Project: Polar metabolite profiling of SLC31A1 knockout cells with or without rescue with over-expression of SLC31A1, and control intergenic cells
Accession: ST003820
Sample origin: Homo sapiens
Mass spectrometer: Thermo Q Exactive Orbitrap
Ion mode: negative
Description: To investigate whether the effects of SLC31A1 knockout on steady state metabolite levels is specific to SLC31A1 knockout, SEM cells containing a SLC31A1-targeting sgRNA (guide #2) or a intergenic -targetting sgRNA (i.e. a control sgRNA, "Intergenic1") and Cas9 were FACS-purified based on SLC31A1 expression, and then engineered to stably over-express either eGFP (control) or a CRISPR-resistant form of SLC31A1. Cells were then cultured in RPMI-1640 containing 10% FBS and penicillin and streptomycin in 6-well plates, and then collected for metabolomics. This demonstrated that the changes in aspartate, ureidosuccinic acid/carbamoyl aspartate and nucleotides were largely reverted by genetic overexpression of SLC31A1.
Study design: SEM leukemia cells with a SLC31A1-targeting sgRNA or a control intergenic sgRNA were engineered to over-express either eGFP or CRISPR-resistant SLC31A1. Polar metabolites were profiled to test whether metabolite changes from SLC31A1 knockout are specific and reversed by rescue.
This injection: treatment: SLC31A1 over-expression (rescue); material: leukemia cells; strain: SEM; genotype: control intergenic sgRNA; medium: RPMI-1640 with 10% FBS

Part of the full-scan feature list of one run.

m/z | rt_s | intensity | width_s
349.990 | 437 | 5.8e5 | 4
349.979 | 437 | 5.5e5 | 5
107.036 | 437 | 5.2e6 | 6
110.991 | 437 | 4.3e6 | 6
321.985 | 437 | 3.1e6 | 3
178.992 | 437 | 3.0e6 | 14
109.041 | 437 | 3.0e6 | 14
98.743 | 437 | 2.9e6 | 6
181.991 | 437 | 2.7e6 | 6
277.995 | 437 | 2.2e6 | 3
132.057 | 437 | 2.1e6 | 11
148.051 | 437 | 1.9e6 | 13
122.036 | 437 | 1.8e6 | 8
394.756 | 437 | 1.7e6 | 6
131.036 | 437 | 1.7e6 | 11
148.994 | 437 | 1.6e6 | 14
242.981 | 437 | 1.5e6 | 3
121.052 | 437 | 1.5e6 | 11
232.973 | 437 | 1.5e6 | 3
136.051 | 437 | 1.4e6 | 13
227.004 | 437 | 1.4e6 | 3
171.987 | 437 | 1.2e6 | 6
151.981 | 437 | 1.1e6 | 6
134.036 | 437 | 1.1e6 | 14
120.057 | 437 | 1.1e6 | 13
91.030 | 437 | 1.1e6 | 84
303.019 | 437 | 1.0e6 | 3
107.991 | 437 | 1.0e6 | 6
123.056 | 437 | 9.6e5 | 45
171.067 | 437 | 9.4e5 | 14
130.041 | 437 | 9.0e5 | 13
82.041 | 437 | 8.8e5 | 97
124.994 | 437 | 8.6e5 | 5
420.956 | 437 | 8.5e5 | 4
105.046 | 437 | 8.4e5 | 14
213.991 | 437 | 8.3e5 | 5
124.051 | 437 | 8.1e5 | 59
138.002 | 437 | 8.1e5 | 6
166.061 | 437 | 8.1e5 | 13
108.020 | 437 | 7.7e5 | 8
